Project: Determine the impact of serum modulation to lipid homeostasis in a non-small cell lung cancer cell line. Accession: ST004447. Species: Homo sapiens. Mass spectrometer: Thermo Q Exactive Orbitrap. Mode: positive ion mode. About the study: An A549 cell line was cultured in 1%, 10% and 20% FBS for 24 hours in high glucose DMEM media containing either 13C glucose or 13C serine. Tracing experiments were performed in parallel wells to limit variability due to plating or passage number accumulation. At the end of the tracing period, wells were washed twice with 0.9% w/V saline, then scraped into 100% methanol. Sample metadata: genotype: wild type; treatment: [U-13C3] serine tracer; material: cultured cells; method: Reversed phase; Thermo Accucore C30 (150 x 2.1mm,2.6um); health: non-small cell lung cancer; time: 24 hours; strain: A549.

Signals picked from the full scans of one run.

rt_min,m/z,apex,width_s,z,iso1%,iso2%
17.65,782.567,2.8e8,8,1,50,-
17.65,804.549,7.9e6,8,-,-,-
17.65,790.535,5.4e6,7,1,54,36
17.65,700.571,1.8e6,5,1,47,41
17.65,820.522,1.0e6,7,1,48,-
17.65,786.578,9.4e5,6,1,26,-
17.65,782.062,7.7e5,10,-,-,-
17.66,791.304,2.5e6,6,1,35,6
17.67,774.279,1.3e6,6,1,41,-
17.68,744.492,1.5e6,6,1,47,20
17.69,808.583,1.8e8,10,1,52,14
17.69,722.511,2.7e7,6,1,45,16
17.69,766.572,7.0e6,9,1,49,11
17.69,830.564,4.4e6,9,1,49,-
17.73,690.505,6.0e6,7,1,41,38
17.73,792.588,4.0e6,10,1,49,-
17.74,748.526,5.7e6,8,1,45,21
17.75,880.589,1.1e6,6,1,47,-
17.77,758.568,4.0e8,19,1,47,13
17.77,780.550,1.3e7,24,1,40,-
17.77,796.522,1.3e6,20,1,48,17
17.79,716.521,1.5e7,7,1,41,-
17.79,599.502,1.9e6,6,-,-,-
17.79,575.502,1.2e6,7,1,38,-
17.79,762.500,1.1e6,6,1,50,43
17.79,728.575,9.5e5,10,-,-,-
17.80,740.521,2.5e7,6,1,49,47
17.80,709.602,3.5e6,8,1,16,-
17.80,710.510,1.6e6,7,1,39,17
17.82,705.589,6.4e7,9,1,49,70
17.82,613.180,3.5e6,13,-,-,-
17.82,355.069,8.0e5,27,-,-,-
17.82,714.541,7.6e5,10,-,-,-
17.83,904.589,1.3e7,6,1,47,13
17.83,627.533,3.2e6,6,1,41,11
17.83,727.572,2.0e6,9,-,-,-
17.83,887.562,1.6e6,6,1,62,-
17.83,729.577,1.3e6,9,1,41,-
17.83,909.544,9.9e5,7,1,66,20
17.84,610.183,3.1e7,14,1,59,35
17.84,766.554,3.4e6,6,1,50,-
17.85,577.518,2.7e6,6,1,36,9
17.85,239.105,1.7e6,25,-,-,-
17.85,614.177,1.0e6,11,-,-,-
17.86,766.537,4.3e7,7,1,50,42
17.86,788.517,2.3e6,7,1,49,40
17.86,770.549,1.1e6,7,1,18,-
17.86,780.587,8.8e5,15,1,53,-
17.87,625.517,2.3e6,7,1,43,-
17.87,724.527,9.4e5,6,1,48,24
17.87,910.629,7.9e5,8,1,58,26
17.88,790.572,8.4e6,9,-,-,-
17.90,809.602,8.9e5,5,-,-,-
17.91,791.576,3.8e6,10,-,-,-
17.91,817.591,1.8e6,10,-,-,-
17.92,820.583,2.1e6,9,1,54,-
17.92,668.617,7.8e5,7,1,42,-
17.94,704.558,1.1e6,22,-,-,-
17.95,717.590,5.7e6,6,1,38,26
17.95,816.588,3.1e6,10,-,-,-
17.95,856.581,1.5e6,8,1,50,-
17.96,718.529,3.4e6,7,1,29,-
17.96,765.536,2.4e6,11,-,-,-
17.97,720.553,5.9e7,9,1,43,10
17.97,834.599,4.1e7,14,1,53,15
17.98,742.537,1.1e7,6,1,42,20
17.98,815.552,2.7e6,7,1,46,12
17.98,736.526,9.4e5,13,1,44,-
18.01,338.341,3.1e6,27,1,24,-
18.01,636.495,1.0e6,9,-,-,-
18.01,682.289,7.9e5,5,1,35,-
18.02,690.542,1.4e7,9,1,38,8
18.02,860.615,1.3e7,9,1,53,13
18.02,660.307,1.1e7,4,1,25,4
18.02,677.334,7.6e6,4,1,29,4
18.02,1336.633,4.0e6,4,1,55,16
18.02,1319.606,1.7e6,5,1,59,20
18.03,784.583,1.3e8,22,1,50,13
18.03,748.574,2.2e7,11,1,15,2
18.05,770.508,4.1e6,7,1,50,21
18.05,369.351,1.9e6,6,1,28,-
18.05,607.507,8.4e5,7,-,-,-
18.05,746.569,1.9e8,11,1,46,-
18.05,748.527,4.1e7,7,1,49,18
18.06,698.511,7.7e5,11,1,45,-
18.07,718.564,1.5e6,6,1,14,-
18.08,810.599,5.6e7,22,-,-,-
18.08,751.599,2.9e7,9,1,42,9
18.08,818.604,6.0e6,11,1,51,15
18.08,1146.324,2.2e6,6,1,109,-
18.08,750.594,9.2e5,7,-,-,-
18.09,772.584,8.2e7,15,1,49,12
18.09,774.542,8.8e6,8,1,47,19
18.12,794.565,2.9e6,12,1,49,-
18.12,738.540,8.1e5,15,-,-,-
18.13,723.510,3.3e6,6,1,33,10
18.13,982.615,7.7e5,6,-,-,-
18.14,663.453,1.3e8,7,1,47,11
18.14,680.479,1.1e8,7,1,46,11
18.14,766.573,4.2e7,9,1,46,-
18.14,716.558,1.9e7,18,1,44,-
18.14,1342.925,1.3e7,5,1,96,44
18.14,796.584,8.6e6,10,1,48,-
18.14,607.390,5.5e6,7,1,40,9
18.14,822.599,3.7e6,13,-,-,-
18.14,791.552,1.5e6,10,-,-,-
18.14,327.077,1.4e6,6,1,20,-
18.15,792.589,2.6e7,14,1,51,-
18.15,708.511,5.8e6,7,1,44,12
18.15,685.434,5.1e6,6,1,44,10
18.15,551.328,1.5e6,7,1,37,-
18.15,788.556,1.3e6,9,-,-,-
18.15,495.265,8.0e5,6,1,29,-
18.16,764.573,1.7e6,9,1,51,-
18.16,906.605,1.6e6,6,1,63,-
18.16,701.409,9.3e5,7,1,45,-
18.16,835.621,8.3e5,5,-,-,-
18.18,766.539,2.2e7,6,1,60,-
18.18,704.522,2.5e6,7,1,47,-
18.18,625.518,1.8e6,6,1,47,-
18.18,736.527,1.3e6,6,1,50,-
18.18,788.519,1.2e6,5,1,57,79
18.18,818.568,8.3e5,7,-,-,-
18.19,768.546,2.7e7,6,1,34,5
18.19,692.558,1.8e7,11,1,41,9
18.19,823.602,1.8e6,15,-,-,-
18.19,814.571,1.1e6,9,1,44,-
18.19,793.557,1.1e6,12,-,-,-
18.21,730.537,4.9e6,7,1,44,-
18.21,709.553,4.6e6,6,1,40,9
18.21,833.585,8.9e5,21,-,-,-
18.24,674.511,5.2e6,7,1,42,12
18.24,494.565,1.4e6,6,1,44,-
18.25,768.491,8.6e5,7,1,45,-
18.26,754.537,3.1e6,7,1,57,-
18.27,724.527,1.9e8,7,1,47,17
18.27,746.510,9.0e6,7,1,43,-
18.27,583.507,4.8e6,6,1,38,8
18.30,742.574,1.3e7,9,1,46,-
18.30,748.513,9.7e5,6,-,-,-
18.31,750.542,5.1e7,7,1,48,20
18.31,811.602,2.8e7,21,1,25,-
18.31,798.599,9.5e6,11,1,45,11
18.31,609.523,9.7e5,7,1,47,-
18.32,768.588,6.1e7,7,1,47,12
18.32,719.604,9.2e5,3,1,45,-
18.32,758.221,8.4e5,30,1,67,47
18.33,794.604,3.8e7,7,1,50,13
18.33,836.614,2.7e7,7,1,46,11
18.33,772.524,2.5e6,7,1,49,14
18.33,790.571,1.4e6,7,1,51,-
18.33,596.565,1.1e6,6,1,38,-
18.33,816.586,9.9e5,7,1,49,-
18.34,718.574,4.2e7,13,1,45,10
18.34,740.555,1.0e6,11,1,42,-
18.35,820.620,1.8e6,6,1,49,17
18.35,856.580,9.0e5,5,1,53,-
18.35,776.557,8.8e5,6,1,45,-
18.36,834.599,3.6e7,6,1,51,-
18.37,684.202,4.3e7,9,1,64,45
18.37,756.551,7.6e6,5,1,40,-
18.37,780.587,1.3e6,6,1,46,-
18.38,734.569,4.2e8,7,1,45,12
18.38,744.589,1.4e7,14,1,44,10
18.38,759.069,1.1e6,3,-,-,-
18.39,540.525,1.0e6,5,-,-,-
18.40,550.627,3.2e6,9,1,45,11
18.40,766.675,1.8e6,7,1,51,-
18.40,1139.357,9.3e5,5,-,-,-
18.41,731.605,1.3e7,7,1,44,29
18.41,538.518,2.3e6,6,1,43,-
18.41,520.508,1.5e6,6,1,40,-
18.41,799.541,1.3e6,16,1,39,-
18.41,705.560,1.1e6,10,-,-,-
18.42,700.526,4.5e6,8,1,43,16
18.42,1138.354,9.1e5,6,2,155,-
18.43,760.584,1.9e9,10,1,47,13
18.43,726.543,4.7e6,7,1,52,21
18.43,798.539,3.0e6,15,-,-,-
18.43,704.557,2.4e6,15,-,-,-
18.43,1151.362,2.1e6,8,2,139,-
18.43,906.604,1.6e6,7,1,49,-
18.43,1162.855,8.2e5,8,2,91,-
18.44,804.632,6.2e6,10,1,31,7
18.44,771.573,3.0e6,10,2,92,-
18.44,220.838,1.2e6,10,-,-,-
18.45,784.570,1.3e6,10,-,-,-
18.45,769.556,1.1e6,14,-,-,-
18.46,1164.370,1.4e6,7,1,100,26
18.47,803.629,1.3e7,10,-,-,-
18.47,764.592,4.0e6,11,1,11,-
18.47,553.567,2.2e6,6,1,38,-
18.47,752.561,9.0e5,8,1,71,-
18.48,782.565,2.6e7,16,1,44,-
18.48,571.578,4.0e6,6,1,40,8
18.48,712.524,8.2e5,5,-,-,-
18.50,1164.871,1.8e6,7,1,45,-
18.50,1220.342,1.5e6,6,1,99,-
18.51,730.573,2.7e6,12,1,51,-
18.51,785.083,2.0e6,7,1,22,-
18.52,786.599,6.1e8,12,1,49,14
18.52,792.550,7.3e6,6,1,48,53
18.52,824.553,1.3e6,10,1,47,-
18.52,520.435,9.9e5,16,-,-,-
18.52,817.423,8.3e5,148,-,-,-
18.53,738.542,2.8e6,7,1,39,-
18.54,808.581,1.4e7,9,1,44,-
18.54,824.615,1.7e6,13,1,60,26
18.56,820.357,3.8e6,5,1,32,8
18.56,782.283,1.2e6,6,1,27,-
18.56,692.521,9.6e5,7,1,46,-
18.56,801.327,8.7e5,5,1,36,-
18.57,760.304,4.7e7,4,1,24,3
18.57,777.327,3.4e7,5,1,28,5
18.57,882.604,1.1e6,7,-,-,-
18.60,832.581,2.6e6,8,-,-,-
18.60,740.520,1.8e6,7,-,-,-
18.61,810.599,1.2e8,10,1,49,-
18.61,718.538,4.5e7,7,1,47,49
18.61,862.630,5.9e6,11,1,57,15
18.61,776.558,1.9e6,9,1,49,-
18.62,577.518,4.2e6,7,1,40,9
18.62,706.574,2.9e6,11,1,48,11
18.62,742.525,9.5e5,6,1,31,-
18.63,750.543,1.5e7,6,1,45,-
18.63,722.550,1.5e6,8,-,-,-
18.63,833.584,1.3e6,8,-,-,-
18.64,726.543,8.3e6,8,1,43,15
18.64,791.341,1.4e6,5,1,37,-
18.64,741.524,7.7e5,7,-,-,-
18.65,744.554,8.3e7,7,1,47,28
18.65,603.534,5.7e6,7,1,43,-
18.65,766.534,3.3e6,6,1,44,-
18.65,774.316,2.0e6,5,1,35,7
18.66,836.615,2.1e7,14,1,50,-
18.67,888.646,3.2e6,10,1,65,16
18.67,688.527,1.5e6,7,1,47,-
18.70,748.585,1.8e7,11,-,-,-
18.70,732.590,6.3e6,16,1,44,-
18.70,750.591,1.9e6,11,1,23,-
18.71,768.553,1.2e8,6,1,57,88
18.71,627.534,1.0e7,6,1,40,8
18.71,790.534,4.5e6,7,1,54,84
18.71,714.542,7.7e5,8,1,48,-
18.72,738.543,5.7e6,6,1,46,16
18.74,605.550,8.4e5,10,-,-,-
18.75,793.568,5.6e6,11,-,-,-
18.75,794.569,4.8e6,11,1,40,-
18.75,790.557,1.6e6,13,1,80,33
18.76,829.647,1.2e7,9,1,50,12
18.76,758.607,1.8e6,19,1,43,-
18.76,738.624,1.1e6,9,1,49,15
18.76,756.592,8.1e5,26,-,-,-
18.77,764.639,8.8e5,8,1,53,21
18.79,733.622,2.2e6,9,1,54,68
18.80,768.588,3.2e6,9,1,48,-
18.81,575.540,4.6e6,5,1,34,7
18.81,782.604,1.4e6,17,1,49,-
18.81,580.495,1.3e6,5,1,33,-
18.81,540.503,1.0e6,6,1,37,-
18.84,537.535,3.4e6,9,1,32,6
18.86,818.604,3.5e6,10,1,47,-
18.87,1294.362,1.4e6,6,1,127,-
18.87,809.652,9.9e5,14,1,67,58
18.88,752.559,7.9e6,8,1,44,17
18.89,726.543,8.9e6,7,1,42,14
18.91,749.588,8.3e6,10,-,-,-
18.91,532.439,6.6e6,8,1,31,4
18.91,515.412,2.7e6,8,1,31,6
18.91,658.540,2.1e6,7,1,46,9
18.91,537.394,1.3e6,9,1,32,-
18.93,684.555,1.2e6,6,1,47,-
18.94,776.558,1.6e7,6,1,48,18
18.94,822.635,8.3e5,15,-,-,-
18.95,740.558,1.7e6,15,1,43,9
18.95,798.540,1.5e6,6,1,46,-
18.96,774.600,8.6e7,12,1,48,12
18.96,812.614,4.7e7,27,1,52,14
18.96,779.631,3.8e7,9,1,48,11
18.96,800.615,2.8e7,11,1,53,14
18.96,778.625,1.2e6,9,-,-,-
18.96,822.597,1.1e6,10,1,54,-
18.97,758.222,5.0e7,7,1,73,60
18.97,718.574,4.4e7,10,1,44,-
18.97,838.631,1.3e7,10,1,51,12
18.97,796.582,3.9e6,11,1,48,9
18.98,766.572,2.7e6,11,1,48,-
18.99,744.590,7.6e7,11,1,48,-
18.99,770.605,2.4e7,13,1,48,-
18.99,792.587,1.1e6,11,1,41,-
19.01,737.586,4.8e6,6,1,40,10
19.01,589.566,1.2e6,5,1,40,-
19.03,733.557,2.6e6,9,-,-,-
19.03,771.572,1.7e6,8,-,-,-
19.03,676.527,1.1e6,7,1,43,22
19.04,860.295,9.1e6,4,1,26,5
19.04,877.322,8.6e6,5,1,28,5
19.04,772.576,2.2e6,8,1,34,-
19.04,882.277,8.4e5,5,1,30,-
19.06,724.525,3.9e6,7,1,40,10
19.07,561.524,1.3e6,6,1,35,13
19.08,702.543,4.7e7,7,1,43,14
19.08,820.621,3.8e6,14,1,50,-
19.08,750.540,9.3e5,7,1,51,-
19.09,794.605,1.5e7,11,1,47,-
19.09,728.559,1.3e7,7,1,46,14
19.09,826.631,1.7e6,25,1,57,-
19.09,742.574,1.3e6,14,1,45,-
19.09,824.616,1.0e6,11,-,-,-
19.10,563.465,1.1e6,5,1,34,-
19.11,523.472,1.0e6,6,1,35,-
19.12,720.590,4.9e7,13,1,43,10
19.12,558.509,4.1e6,6,1,31,6
19.13,522.597,2.1e6,6,1,35,7
19.15,752.558,7.8e7,6,1,48,20
19.16,584.525,7.6e6,7,1,38,7
19.16,774.541,5.9e6,7,1,47,15
19.16,549.488,1.6e6,6,1,38,6
19.16,313.273,9.4e5,9,1,26,-
19.17,746.606,1.3e8,15,1,47,12
19.17,772.620,2.9e7,14,1,46,9
19.17,778.574,3.5e6,11,1,48,22
19.17,864.647,3.1e6,25,1,57,-
19.17,589.480,2.0e6,7,1,34,8
19.17,796.522,8.4e5,7,1,48,17
19.19,610.540,3.9e6,6,1,58,-
19.19,1368.381,1.2e6,6,1,132,-
19.19,660.556,1.2e6,6,1,44,13
19.19,311.258,8.3e5,7,1,18,-
19.20,768.587,4.8e6,15,1,47,-
19.20,704.559,1.2e6,6,1,48,28
19.20,615.495,1.0e6,7,1,37,-
19.23,890.663,2.2e6,11,1,57,17
19.24,796.620,1.6e7,10,1,48,12
19.24,796.585,2.3e6,7,1,48,43
19.26,581.599,2.1e6,6,1,34,8
19.27,770.570,6.9e6,6,1,46,-
19.27,599.610,4.0e6,6,1,38,8
19.27,621.591,1.2e6,5,1,36,8
19.28,794.708,6.7e6,7,1,44,11
19.28,773.579,1.8e6,6,-,-,-
19.29,785.654,6.2e6,7,1,47,27
19.29,755.578,2.9e6,6,1,48,16
19.29,822.636,2.7e6,11,1,49,13
19.31,784.584,4.4e6,9,1,44,-
19.33,762.600,1.2e8,10,1,47,12
19.33,814.631,7.5e7,13,1,51,14
19.34,836.612,2.9e6,14,1,51,-
19.35,759.637,3.3e6,12,-,-,-
19.35,826.571,1.8e6,11,1,47,13
19.36,810.597,2.0e7,13,1,46,-
19.37,761.644,1.4e6,10,-,-,-
19.38,788.616,4.3e8,13,1,50,14
19.38,720.554,1.8e6,6,1,45,44
19.39,772.586,5.0e6,8,1,54,-
19.40,760.640,1.8e6,11,-,-,-
19.40,811.668,1.9e7,10,1,53,32
19.40,758.606,3.3e6,18,1,43,-
19.41,605.550,6.0e6,6,1,39,8
19.42,746.571,6.7e7,6,1,52,56
19.42,768.551,4.3e6,7,1,48,51
19.42,686.571,9.0e5,7,1,58,13
19.42,833.649,8.7e5,13,1,53,-
19.43,778.575,1.8e6,7,1,49,-
19.45,832.240,3.3e7,7,1,80,70
19.46,754.574,6.3e6,7,1,46,17
19.48,716.559,2.0e6,7,1,44,-
19.52,796.585,1.0e6,7,1,59,61
19.56,840.648,4.7e6,19,-,-,-
19.56,776.618,1.9e6,16,1,44,13
19.56,598.541,1.1e6,6,1,31,-
19.57,734.606,1.1e6,26,-,-,-
19.58,603.572,9.1e6,5,1,39,7
19.58,608.528,4.2e6,5,1,33,7
19.58,568.534,1.4e6,5,1,38,8
19.58,332.321,9.6e5,5,1,19,-
19.58,316.289,8.3e5,5,1,16,-
19.60,841.651,2.4e6,19,-,-,-
19.61,761.626,9.9e5,17,-,-,-
19.61,799.641,8.4e5,32,1,25,-
19.64,760.622,2.4e6,17,-,-,-
19.64,798.638,1.9e6,31,-,-,-
19.66,780.592,2.0e6,6,1,47,18
19.66,867.667,9.2e5,19,1,29,-
19.68,754.576,2.9e6,6,1,47,-
19.69,565.569,8.7e6,8,1,40,6
19.70,866.664,1.8e6,18,-,-,-
19.71,799.670,4.4e6,10,1,50,40
19.73,644.562,8.7e5,8,1,41,-
19.80,828.649,1.4e6,15,1,49,14
19.82,802.633,4.7e6,14,1,40,10
19.82,803.664,1.1e6,11,1,52,58
19.82,704.560,9.1e5,6,1,47,21
19.83,906.261,2.5e7,7,1,87,79
19.85,730.576,1.4e7,7,1,45,15
19.85,752.558,2.0e6,7,1,38,10
19.89,772.622,1.4e7,16,-,-,-
19.89,660.559,3.5e6,5,1,37,-
19.90,655.604,1.0e7,5,1,43,8
19.92,773.626,6.5e6,15,-,-,-
